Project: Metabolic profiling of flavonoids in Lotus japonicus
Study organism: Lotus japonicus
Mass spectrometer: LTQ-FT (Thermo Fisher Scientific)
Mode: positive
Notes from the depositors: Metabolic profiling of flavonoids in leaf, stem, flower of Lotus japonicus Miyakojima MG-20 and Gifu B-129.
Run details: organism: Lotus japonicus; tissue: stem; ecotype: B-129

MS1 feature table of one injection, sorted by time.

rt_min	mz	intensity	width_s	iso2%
22.97	237.0865	1.0e4	17	-
22.97	818.9139	6.9e3	44	-
22.97	237.0844	6.2e3	17	-
22.97	305.1438	6.0e3	17	-
22.97	559.8571	3.9e3	67	-
23.04	474.1660	2.2e4	17	-
23.04	375.2313	4.8e3	106	-
23.04	367.2379	3.9e3	75	-
23.04	379.8865	3.6e3	25	-
23.08	1147.7586	2.3e4	106	-
23.13	1120.6857	5.6e3	87	-
23.26	260.1128	2.1e4	84	-
23.26	551.8551	1.2e4	126	-
23.26	287.1619	1.1e4	32	-
23.26	540.9474	1.0e4	90	-
23.26	1139.5777	4.3e3	33	-
23.32	569.8176	5.8e3	15	-
23.39	530.1919	2.6e4	15	-
23.39	235.1805	2.3e4	55	-
23.39	378.0304	1.6e4	23	-
23.39	559.3542	5.3e3	33	-
23.39	203.0949	4.2e3	27	-
23.39	573.3786	3.6e3	41	-
23.39	1123.7962	2.7e3	22	-
23.45	280.9202	8.3e3	122	-
23.45	305.1423	6.3e3	27	-
23.45	229.1409	4.7e3	38	-
23.45	380.2212	3.2e3	23	-
23.58	224.1855	7.5e3	23	-
23.58	405.4624	5.4e3	27	-
23.58	611.2724	2.6e3	23	-
23.65	287.1619	1.1e4	69	-
23.65	821.9083	1.1e4	38	-
23.65	1103.6629	8.8e3	46	-
23.65	203.0950	4.3e3	42	-
23.71	441.2082	1.5e4	15	-
23.71	570.8292	1.2e4	137	-
23.71	391.2845	8.2e3	85	-
23.77	294.2639	2.2e4	27	-
23.84	812.4199	8.1e3	74	-
23.90	1126.6448	8.2e3	66	-
23.90	250.2088	8.0e3	27	-
23.90	207.1590	7.5e3	71	-
23.90	1123.7801	3.7e3	38	-
23.96	378.0306	1.5e4	31	-
23.96	224.1856	8.5e3	15	-
23.96	578.3122	6.6e3	27	-
23.96	375.2261	5.1e3	72	-
23.96	405.7088	4.1e3	35	-
24.03	821.4062	1.1e4	69	-
24.03	559.8648	8.1e3	153	-
24.03	277.1395	7.3e3	77	-
24.03	252.2170	5.7e3	50	-
24.03	559.3535	4.3e3	31	-
24.03	551.3374	4.2e3	15	-
24.09	229.1411	4.6e3	58	-
24.16	271.1850	8.7e3	42	-
24.16	1101.7581	4.2e3	50	-
24.22	550.8418	1.0e4	62	-
24.22	224.1856	8.7e3	49	-
24.22	207.1591	7.9e3	23	-
24.29	378.0285	1.2e4	27	-
24.29	540.6126	1.2e4	31	-
24.35	609.2586	6.3e3	50	-
24.35	560.3672	4.2e3	43	-
24.35	236.1837	3.7e3	43	-
24.42	550.8489	2.4e4	288	-
24.42	1119.6842	1.1e4	130	-
24.42	267.2358	7.5e3	43	-
24.42	381.0359	6.3e3	46	-
24.48	294.2639	2.5e4	38	-
24.48	376.0324	1.9e4	37	-
24.48	562.8363	1.1e4	176	-
24.48	375.2350	3.9e3	58	-
24.55	436.1453	1.9e4	26	-
24.55	305.1413	6.4e3	110	-
24.55	379.8891	5.4e3	77	-
24.60	569.8273	3.4e4	37	-
24.60	1139.6093	3.3e4	49	38
24.60	810.3930	2.9e4	611	-
24.60	379.8836	7.8e3	31	-
24.66	1102.6594	3.5e4	378	-
24.66	405.2081	2.3e4	75	-
24.66	569.8190	1.6e4	18	-
24.66	223.5148	1.3e4	29	-
24.66	405.4619	1.3e4	60	-
24.66	1123.7404	1.1e4	187	-
24.66	551.3439	1.0e4	32	-
24.66	203.0942	7.2e3	26	-
24.72	411.2492	2.8e4	18	-
24.72	651.2248	1.9e4	15	-
24.72	260.1128	1.5e4	59	-
24.72	207.1591	5.3e3	36	-
24.79	1101.6278	5.5e3	44	-
24.85	448.1941	3.7e4	14	-
24.91	380.0324	3.4e4	62	-
24.91	551.8551	7.7e3	38	-
24.91	280.9186	6.9e3	17	-
24.95	611.1485	2.7e4	26	-
24.95	821.9080	1.1e4	76	-
24.99	266.2326	3.7e4	32	-
24.99	382.1710	2.6e4	12	-
24.99	575.2676	2.1e4	7	-
24.99	570.3118	2.0e4	10	-
24.99	377.0416	2.0e4	167	-
24.99	305.5810	1.7e4	26	-
24.99	757.3755	1.7e4	10	-
24.99	569.2343	1.4e4	12	-
24.99	403.1000	1.3e4	12	-
24.99	305.5780	1.1e4	22	-
24.99	391.2840	8.3e3	16	-
24.99	375.2308	4.0e3	38	-
25.03	610.1707	1.7e4	10	-
25.03	576.1496	1.4e4	10	-
25.03	277.1395	7.1e3	26	-
25.03	250.2097	5.8e3	45	-
25.03	203.7217	4.4e3	16	-
25.03	203.0947	4.3e3	53	-
25.07	930.2451	3.3e4	10	-
25.07	294.2640	2.3e4	53	-
25.07	305.1422	6.5e3	45	-
25.11	406.1345	2.9e4	14	-
25.11	411.0900	1.9e4	19	-
25.11	737.1725	9.5e3	16	-
25.16	235.1805	2.8e4	121	-
25.28	1121.7320	8.8e3	110	-
25.28	1101.6267	4.7e3	21	-
25.28	295.2672	4.0e3	15	-
25.28	375.2335	4.0e3	75	-
25.35	379.0386	2.2e4	76	-
25.35	610.1703	1.9e4	15	-
25.35	405.0229	1.9e4	15	-
25.35	1124.6118	1.2e4	56	-
25.35	305.5814	7.2e3	19	-
25.35	609.2578	5.0e3	25	-
25.35	379.8816	3.5e3	34	-
25.41	1146.7545	3.1e4	66	-
25.41	363.1399	2.1e4	19	-
25.41	378.0303	1.8e4	66	-
25.41	559.8644	9.5e3	80	-
25.41	280.9197	8.2e3	72	-
25.41	380.0267	6.9e3	33	-
25.41	367.2349	6.8e3	58	-
25.41	563.3435	5.4e3	48	-
25.41	1120.6878	4.8e3	25	-
25.41	551.8450	4.7e3	54	-
25.47	483.2077	1.2e4	23	-
25.47	391.2841	6.5e3	33	-
25.47	287.1619	5.4e3	45	-
25.53	323.0739	2.6e4	15	-
25.53	1123.6053	1.6e4	56	-
25.53	224.1856	8.2e3	46	-
25.53	305.1424	7.3e3	96	-
25.53	367.5649	5.2e3	38	-
25.53	1123.5335	4.5e3	57	-
25.60	1118.6810	1.6e4	80	-
25.60	559.3627	1.2e4	91	-
25.60	1125.6085	5.1e3	57	-
25.60	811.8939	4.0e3	27	-
25.66	559.8531	4.3e3	23	-
25.66	1104.6602	4.0e3	38	-
25.73	444.2077	3.2e4	15	-
25.73	551.8552	9.3e3	77	-
25.73	405.2031	7.2e3	186	-
25.73	270.1388	5.2e3	79	-
25.73	1123.5495	4.4e3	52	-
25.79	565.2494	2.2e4	27	-
25.79	287.1619	8.4e3	57	-
25.79	203.0959	3.8e3	34	-
25.85	267.2360	8.2e3	93	-
25.85	559.3547	4.6e3	54	-
25.92	540.9468	1.0e4	41	-
25.92	380.0272	6.5e3	47	-
25.92	236.1838	5.8e3	37	-
25.98	294.2639	2.5e4	33	-
25.98	1126.6447	8.7e3	57	-
25.98	818.9147	6.3e3	50	-
25.98	367.2380	4.0e3	60	-
26.05	223.5174	4.8e3	52	-
26.11	377.0415	1.8e4	27	-
26.11	613.3214	8.6e3	72	-
26.11	272.1912	5.9e3	27	-
26.11	405.7077	5.8e3	26	-
26.17	235.1805	2.7e4	30	-
26.21	570.3352	4.7e3	35	-
26.21	375.2261	4.7e3	91	-
26.25	304.6411	1.7e4	38	-
26.25	224.1858	1.1e4	15	-
26.25	203.0953	4.9e3	67	-
26.29	429.2094	8.9e3	27	-
26.29	405.7097	6.1e3	46	-
26.33	505.0744	1.1e4	16	-
26.33	561.8581	6.9e3	52	-
26.33	378.0455	3.5e3	15	-
26.36	449.0833	6.4e3	11	-
26.36	1123.5303	4.0e3	9	-
26.40	489.1004	2.4e4	32	-
26.40	433.1340	1.1e4	16	-
26.40	441.1001	9.8e3	14	-
26.40	280.9216	6.5e3	60	-
